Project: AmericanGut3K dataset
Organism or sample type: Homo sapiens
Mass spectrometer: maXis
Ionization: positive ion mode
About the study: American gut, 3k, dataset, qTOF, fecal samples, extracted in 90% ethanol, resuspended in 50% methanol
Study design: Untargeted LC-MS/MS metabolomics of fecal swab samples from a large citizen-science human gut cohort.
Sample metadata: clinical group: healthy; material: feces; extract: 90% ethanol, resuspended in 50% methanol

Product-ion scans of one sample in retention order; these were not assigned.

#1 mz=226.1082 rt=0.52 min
#Peak m/z;Height
84.963;6
96.043;6
101.059;20
108.044;19
126.053;7
131.959;8
155.962;7
160.986;7
181.953;7
201.978;9
205.048;11
208.099;12
216.997;7
226.109;100

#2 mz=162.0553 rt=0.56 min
#Peak m/z;Height
117.979;8
133.015;11
134.036;10
137.027;9
144.042;11
162.056;100

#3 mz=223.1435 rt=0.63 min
#Peak m/z;Height
87.042;10
123.093;28
135.047;17
144.047;12
149.126;9
160.099;13
162.056;100
178.088;9
194.081;11
196.010;10
205.045;9
205.197;17
206.022;9
206.047;10

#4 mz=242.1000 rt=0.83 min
#Peak m/z;Height
112.042;5
138.901;4
153.001;5
160.985;5
165.005;4
172.994;4
196.105;8
198.118;10
198.993;4
199.105;4
209.033;7
236.870;4
242.102;100

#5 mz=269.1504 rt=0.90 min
#Peak m/z;Height
115.964;6
151.112;7
152.065;8
167.051;7
168.068;9
191.097;8
194.090;8
195.124;9
198.963;6
199.138;9
207.062;7
218.071;5
250.109;7
269.149;100

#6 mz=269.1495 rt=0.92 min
#Peak m/z;Height
95.085;7
125.072;9
131.903;9
132.968;7
136.060;10
151.041;8
161.200;7
169.097;21
203.088;7
210.154;11
222.975;12
227.007;6
250.112;7
269.152;100

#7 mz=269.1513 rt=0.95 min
#Peak m/z;Height
125.063;9
135.034;10
153.092;10
153.128;8
155.976;8
163.072;7
169.098;32
170.096;9
182.015;12
229.038;7
254.083;9
256.048;9
262.902;13
269.148;100

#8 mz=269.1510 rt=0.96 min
#Peak m/z;Height
85.066;8
167.016;8
169.098;21
178.935;8
187.092;6
205.136;6
221.216;8
222.187;6
227.979;7
228.030;7
229.000;6
244.019;7
252.042;8
269.151;100

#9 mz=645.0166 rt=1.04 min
#Peak m/z;Height
173.078;53
230.935;63
358.985;60
369.187;78
376.910;100
403.052;65
448.958;63
451.093;78
454.988;100
464.032;63
552.688;65
553.308;85
577.430;65
613.356;90

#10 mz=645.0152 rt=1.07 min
#Peak m/z;Height
115.035;46
204.761;100
339.218;61
360.913;45
414.042;52
461.986;61
484.437;52
505.055;45
509.031;46
514.349;48
522.047;45
582.080;46
597.882;52
645.016;95

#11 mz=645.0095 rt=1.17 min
#Peak m/z;Height
293.070;74
362.949;63
366.000;71
392.887;100
396.965;97
414.098;89
517.074;94
548.902;46
559.956;54
583.018;49
585.057;57
641.989;51

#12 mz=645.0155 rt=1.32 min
#Peak m/z;Height
202.937;51
259.027;37
306.069;35
337.192;33
378.823;24
418.082;36
470.974;31
480.558;36
511.004;26
573.388;29
587.923;23
598.312;26
624.921;31
645.016;100
